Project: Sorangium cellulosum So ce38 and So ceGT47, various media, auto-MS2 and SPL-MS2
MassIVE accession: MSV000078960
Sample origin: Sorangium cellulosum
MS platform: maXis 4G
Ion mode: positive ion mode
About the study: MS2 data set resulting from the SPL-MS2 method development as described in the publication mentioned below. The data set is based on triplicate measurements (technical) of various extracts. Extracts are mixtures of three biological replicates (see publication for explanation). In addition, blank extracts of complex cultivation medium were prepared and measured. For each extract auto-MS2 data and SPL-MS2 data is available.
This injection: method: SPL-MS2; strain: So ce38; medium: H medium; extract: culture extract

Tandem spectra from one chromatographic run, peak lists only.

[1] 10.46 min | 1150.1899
161.0807 (3%) 171.1380 (19%) 172.1411 (2%) 189.1483 (13%) 190.1522 (3%) 215.0922 (1%) 217.1072 (2%) 253.1052 (3%) 271.1173 (20%) 272.1203 (3%) 281.1737 (6%) 282.1754 (2%) 285.1335 (3%) 289.1277 (3%) 303.1433 (7%) 321.0437 (1%) 321.1538 (100%) 322.1573 (17%) 323.1599 (4%) 331.2096 (2%) 349.2216 (28%) 350.2253 (8%) 351.2274 (2%) 413.1787 (2%) 431.1899 (2%) 441.2464 (2%) 463.2186 (2%) 481.2263 (7%) 482.2283 (2%) 509.2950 (3%) 641.2981 (2%) 669.3649 (1%) 829.4431 (2%) 830.4424 (1%) 989.5161 (2%) 990.5209 (1%)

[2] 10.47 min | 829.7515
161.0825 (9%) 171.1383 (49%) 172.1414 (12%) 189.1501 (15%) 215.0916 (6%) 239.0875 (8%) 243.1226 (5%) 247.1185 (5%) 259.1172 (5%) 271.1163 (22%) 272.1200 (12%) 281.1772 (11%) 285.1320 (7%) 289.1285 (8%) 303.1427 (9%) 321.1542 (100%) 322.1554 (16%) 349.2209 (29%) 350.2241 (8%) 437.1916 (5%) 481.2253 (6%)

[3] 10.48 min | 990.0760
161.0800 (7%) 171.1385 (38%) 172.1413 (7%) 189.1490 (19%) 190.1524 (4%) 217.1082 (8%) 243.1215 (4%) 253.1076 (6%) 254.1153 (4%) 259.1116 (4%) 271.1178 (42%) 273.1238 (5%) 281.1750 (15%) 289.1284 (22%) 290.1316 (4%) 303.1415 (10%) 321.1534 (100%) 322.1559 (18%) 323.1573 (8%) 331.2132 (7%) 349.2211 (33%) 350.2256 (4%) 413.1774 (6%) 824.4940 (4%)

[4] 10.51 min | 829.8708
161.0817 (8%) 171.1377 (71%) 172.1419 (8%) 189.1490 (24%) 190.1537 (5%) 217.1097 (6%) 239.0900 (7%) 253.1054 (11%) 259.1168 (5%) 271.1173 (37%) 272.1207 (8%) 281.1756 (9%) 285.1340 (9%) 289.1327 (7%) 290.1281 (5%) 303.1447 (6%) 321.1537 (100%) 322.1566 (23%) 323.1602 (8%) 331.2101 (5%) 349.2209 (37%) 350.2242 (9%) 413.1812 (6%) 431.1844 (5%) 481.2291 (5%) 482.2283 (5%) 509.2981 (6%)

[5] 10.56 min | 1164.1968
199.1694 (65%) 200.1725 (8%) 215.0902 (3%) 217.1800 (44%) 218.1825 (6%) 239.0915 (11%) 245.1022 (5%) 253.1065 (17%) 257.1026 (5%) 271.1174 (38%) 272.1212 (8%) 273.1252 (4%) 289.1277 (22%) 303.1435 (6%) 307.1383 (26%) 308.1420 (3%) 309.1453 (3%) 309.2030 (9%) 315.2209 (3%) 321.1542 (100%) 322.1568 (21%) 323.1611 (4%) 359.2409 (3%) 363.2350 (4%) 377.2528 (20%) 378.2536 (5%) 399.1643 (6%) 413.1800 (5%) 431.1897 (13%) 432.1920 (3%) 467.2107 (12%) 481.2277 (6%) 626.1943 (3%) 627.2866 (4%) 979.5168 (3%) 1149.6012 (3%)

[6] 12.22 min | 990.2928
157.1018 (36%) 169.1004 (31%) 183.1173 (24%) 195.1181 (24%) 199.1489 (38%) 207.1167 (24%) 209.1317 (28%) 211.1502 (27%) 221.1331 (45%) 225.1639 (33%) 233.1318 (34%) 235.1488 (51%) 237.1646 (29%) 247.1478 (62%) 249.1635 (39%) 261.1636 (29%) 273.1638 (36%) 275.1790 (29%) 287.1796 (26%) 291.2108 (23%) 295.1664 (65%) 299.1780 (25%) 303.2098 (24%) 305.1542 (26%) 307.1686 (32%) 315.2101 (33%) 329.2255 (24%) 361.2141 (25%) 373.2104 (23%) 415.2614 (26%) 493.3093 (25%) 495.3239 (100%) 496.3271 (53%) 789.4847 (36%) 790.4874 (24%) 855.5299 (28%)

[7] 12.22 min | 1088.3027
159.1191 (8%) 181.1023 (8%) 183.1174 (10%) 195.1166 (13%) 199.1488 (17%) 207.1169 (9%) 209.1316 (19%) 211.1495 (8%) 221.1333 (11%) 223.1488 (11%) 225.1630 (8%) 231.1379 (8%) 233.1329 (13%) 235.1483 (16%) 237.1631 (11%) 245.1319 (16%) 249.1639 (13%) 261.1636 (10%) 283.1696 (9%) 287.1815 (10%) 295.1685 (16%) 297.1839 (8%) 307.1697 (9%) 309.1849 (17%) 341.2257 (12%) 343.2411 (8%) 361.2144 (14%) 374.2186 (9%) 415.2612 (8%) 493.3035 (9%) 495.3240 (100%) 496.3261 (48%) 497.3288 (9%) 989.6432 (41%) 990.6460 (30%) 991.6444 (17%)

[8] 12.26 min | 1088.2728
169.1020 (11%) 183.1163 (11%) 185.1311 (11%) 195.1188 (11%) 199.1474 (9%) 207.1180 (14%) 209.1328 (8%) 219.1143 (8%) 221.1324 (14%) 223.1486 (13%) 225.1658 (8%) 233.1322 (10%) 235.1475 (18%) 247.1469 (12%) 248.1528 (8%) 249.1652 (13%) 261.1642 (11%) 273.1642 (9%) 283.1682 (13%) 295.1693 (14%) 303.2101 (14%) 307.1695 (10%) 309.1853 (16%) 343.2419 (9%) 355.2394 (8%) 367.2368 (9%) 374.2179 (9%) 401.2445 (9%) 415.2594 (10%) 493.3092 (8%) 495.3249 (100%) 496.3285 (45%) 497.3321 (11%) 989.6438 (39%) 990.6463 (40%) 991.6515 (17%)

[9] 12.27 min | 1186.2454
195.1181 (11%) 197.1327 (6%) 199.1480 (6%) 201.1644 (6%) 207.1165 (8%) 209.1328 (10%) 211.1474 (10%) 213.1635 (8%) 223.1483 (9%) 225.1622 (6%) 233.1329 (7%) 235.1477 (11%) 247.1473 (7%) 249.1641 (13%) 273.1634 (7%) 274.1679 (6%) 277.1939 (9%) 283.1694 (6%) 289.1972 (10%) 295.1714 (13%) 296.1735 (8%) 307.1693 (7%) 309.1846 (8%) 316.2163 (6%) 321.1838 (6%) 343.2397 (6%) 361.2159 (7%) 401.2476 (9%) 413.2481 (7%) 415.2585 (9%) 495.3240 (100%) 496.3292 (39%) 497.3312 (9%) 989.6426 (23%) 990.6460 (16%) 991.6509 (8%)

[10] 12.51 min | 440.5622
284.1619 (35%) 311.1963 (60%) 418.2971 (100%) 435.3207 (31%)

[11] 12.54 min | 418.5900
147.1181 (8%) 156.1021 (10%) 163.1120 (6%) 175.1471 (10%) 181.1223 (13%) 195.1392 (5%) 233.1542 (6%) 253.1928 (6%) 271.2026 (7%) 285.2515 (7%) 289.2152 (100%) 290.2208 (16%)

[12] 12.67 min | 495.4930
181.1014 (26%) 183.1163 (28%) 185.1335 (25%) 193.1008 (57%) 195.1169 (55%) 196.1206 (21%) 197.1320 (29%) 199.1484 (26%) 207.1156 (24%) 208.1225 (24%) 209.1322 (44%) 219.1160 (30%) 220.1233 (21%) 221.1326 (34%) 223.1474 (38%) 225.1625 (23%) 233.1321 (59%) 235.1471 (100%) 236.1514 (26%) 245.1323 (33%) 246.1374 (22%) 247.1479 (47%) 248.1530 (27%) 249.1637 (40%) 261.1620 (46%) 263.1762 (25%) 271.1491 (29%) 273.1638 (21%) 275.1790 (28%) 285.1631 (25%) 287.1815 (25%) 295.1703 (25%) 327.2106 (27%) 329.2238 (28%) 343.2379 (24%) 418.2946 (61%)

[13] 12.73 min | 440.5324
289.2169 (33%) 311.1961 (77%) 312.2011 (33%) 418.2921 (100%) 419.2944 (34%)

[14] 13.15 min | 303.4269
173.1348 (35%) 175.1487 (100%)

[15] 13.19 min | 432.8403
147.1175 (5%) 156.1027 (5%) 161.1323 (1%) 173.1332 (2%) 175.1484 (15%) 176.1510 (2%) 177.1274 (1%) 187.1484 (2%) 189.1638 (4%) 195.1386 (3%) 229.1955 (2%) 233.1528 (2%) 247.1685 (1%) 261.1856 (1%) 263.2010 (2%) 267.2106 (1%) 285.2209 (3%) 303.2325 (100%) 304.2353 (23%) 305.2367 (2%)

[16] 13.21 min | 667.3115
239.1053 (5%) 303.2318 (28%) 304.2351 (10%) 305.2383 (4%) 341.1779 (21%) 342.1828 (8%) 359.2142 (5%) 386.7433 (14%) 451.2831 (56%) 451.7837 (36%) 452.2874 (15%) 453.2788 (5%) 454.2930 (100%) 455.2944 (36%) 456.2974 (5%) 459.2702 (5%) 470.2568 (30%) 471.2604 (13%) 599.3339 (37%) 600.3372 (12%)

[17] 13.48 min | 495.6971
181.1015 (33%) 183.1172 (79%) 193.1011 (45%) 195.1174 (63%) 197.1329 (60%) 199.1485 (40%) 209.1316 (58%) 211.1482 (35%) 219.1162 (46%) 221.1312 (54%) 225.1648 (50%) 232.1243 (36%) 233.1331 (73%) 234.1370 (50%) 235.1478 (100%) 236.1535 (44%) 245.1313 (51%) 247.1475 (78%) 248.1538 (40%) 249.1622 (82%) 259.1490 (39%) 261.1622 (100%) 263.1782 (73%) 273.1614 (58%) 274.1669 (35%) 275.1794 (43%) 295.1668 (33%) 299.1799 (44%) 300.1894 (33%) 314.2000 (39%) 315.2075 (38%) 327.2104 (44%) 342.2325 (32%) 381.2562 (38%) 401.2463 (53%) 435.3005 (33%)

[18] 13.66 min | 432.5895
147.1150 (5%) 173.1325 (8%) 175.1492 (15%) 189.1669 (4%) 195.1379 (4%) 209.1514 (7%) 303.2322 (100%) 304.2352 (21%) 305.2419 (4%)

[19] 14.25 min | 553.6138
400.2278 (15%) 517.3120 (14%) 535.3164 (100%) 536.3200 (34%)

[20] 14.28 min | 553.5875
535.3165 (100%) 536.3195 (74%)

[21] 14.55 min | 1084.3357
439.2598 (2%) 491.3264 (15%) 492.3307 (6%) 495.3252 (3%) 496.3279 (2%) 509.3376 (3%) 510.3417 (2%) 513.3350 (2%) 514.3408 (1%) 535.3154 (10%) 536.3185 (2%) 537.3191 (2%) 553.3276 (100%) 554.3305 (42%) 555.3329 (9%) 556.3385 (1%) 1078.7090 (2%) 1079.7054 (1%)

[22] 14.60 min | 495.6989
181.1013 (40%) 183.1165 (43%) 185.1320 (37%) 193.1022 (34%) 195.1171 (36%) 197.1315 (46%) 199.1476 (38%) 207.1175 (69%) 209.1327 (89%) 211.1486 (43%) 219.1163 (37%) 221.1324 (47%) 223.1472 (68%) 225.1634 (52%) 233.1325 (87%) 234.1390 (31%) 235.1474 (80%) 245.1320 (32%) 246.1385 (35%) 247.1478 (100%) 249.1626 (77%) 259.1493 (44%) 261.1632 (67%) 263.1791 (34%) 273.1626 (38%) 274.1687 (40%) 275.1790 (32%) 299.1790 (31%) 301.1936 (35%) 303.2105 (37%) 305.1501 (32%) 307.1681 (40%) 327.2104 (34%) 381.2561 (45%) 401.2461 (36%) 435.3039 (34%)

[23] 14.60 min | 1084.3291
491.3263 (13%) 492.3292 (5%) 495.3240 (2%) 509.3369 (4%) 510.3405 (2%) 535.3167 (7%) 536.3193 (3%) 537.3226 (1%) 553.3276 (100%) 554.3306 (42%) 555.3334 (10%) 556.3338 (1%)

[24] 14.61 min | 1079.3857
197.1339 (1%) 209.1325 (2%) 211.1485 (1%) 223.1472 (1%) 235.1469 (1%) 247.1491 (1%) 265.1968 (1%) 269.1526 (4%) 295.1682 (2%) 309.1834 (1%) 361.2150 (1%) 415.2581 (1%) 439.2568 (2%) 491.3260 (12%) 492.3289 (2%) 495.3234 (8%) 496.3276 (4%) 497.3330 (1%) 509.3367 (4%) 510.3412 (1%) 513.3353 (2%) 514.3370 (2%) 535.3163 (8%) 536.3207 (3%) 553.3275 (100%) 554.3303 (23%) 555.3320 (4%)

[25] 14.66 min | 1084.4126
491.3283 (6%) 492.3298 (5%) 495.3250 (2%) 496.3213 (2%) 509.3438 (3%) 535.3181 (8%) 536.3165 (5%) 551.3114 (2%) 552.3181 (2%) 553.3280 (100%) 554.3307 (39%) 555.3355 (11%) 556.3360 (3%)

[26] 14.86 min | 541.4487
541.4498 (100%)

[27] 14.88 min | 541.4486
361.1638 (2%) 495.3247 (2%) 496.3272 (2%) 541.4500 (100%)

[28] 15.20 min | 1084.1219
314.1851 (2%) 407.2300 (1%) 440.2582 (1%) 473.3100 (2%) 491.3257 (9%) 492.3304 (6%) 493.3358 (2%) 495.3206 (4%) 509.3346 (4%) 517.3088 (2%) 535.3171 (8%) 536.3184 (2%) 551.3113 (6%) 552.3129 (2%) 553.3268 (100%) 554.3306 (40%) 555.3337 (10%) 556.3363 (2%) 700.5255 (3%) 701.5412 (2%) 727.5401 (4%) 864.2031 (2%) 916.2477 (2%) 1003.9250 (2%) 1078.7153 (1%)

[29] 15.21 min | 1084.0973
473.3125 (1%) 491.3264 (11%) 492.3292 (5%) 493.3306 (2%) 495.3210 (6%) 496.3254 (2%) 497.3326 (2%) 509.3344 (4%) 510.3392 (2%) 513.3378 (2%) 517.3062 (2%) 535.3177 (10%) 536.3196 (2%) 537.3219 (2%) 541.4547 (2%) 551.3113 (4%) 552.3206 (3%) 553.3268 (100%) 554.3305 (43%) 555.3334 (7%) 700.5246 (2%) 701.5260 (1%) 713.5237 (2%) 715.5245 (1%) 727.5338 (2%) 728.5396 (2%) 855.4656 (2%) 899.3382 (2%) 935.6420 (1%) 1078.7094 (2%)

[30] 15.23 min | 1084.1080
223.1472 (1%) 225.1606 (1%) 269.1549 (1%) 491.3266 (12%) 492.3276 (4%) 495.3232 (3%) 496.3264 (3%) 509.3388 (5%) 510.3423 (2%) 511.3492 (2%) 514.3395 (1%) 535.3181 (7%) 536.3193 (5%) 541.4476 (1%) 550.8870 (1%) 551.3080 (3%) 552.3153 (1%) 553.2522 (1%) 553.3268 (100%) 553.5673 (1%) 554.3295 (40%) 555.3349 (7%) 556.3375 (1%) 700.5254 (3%) 701.5262 (2%) 713.5195 (2%) 714.5362 (1%) 715.5326 (2%) 727.5367 (3%) 728.5385 (1%) 767.1735 (2%) 817.8183 (1%) 874.8345 (2%) 1049.9767 (1%) 1079.7209 (1%)
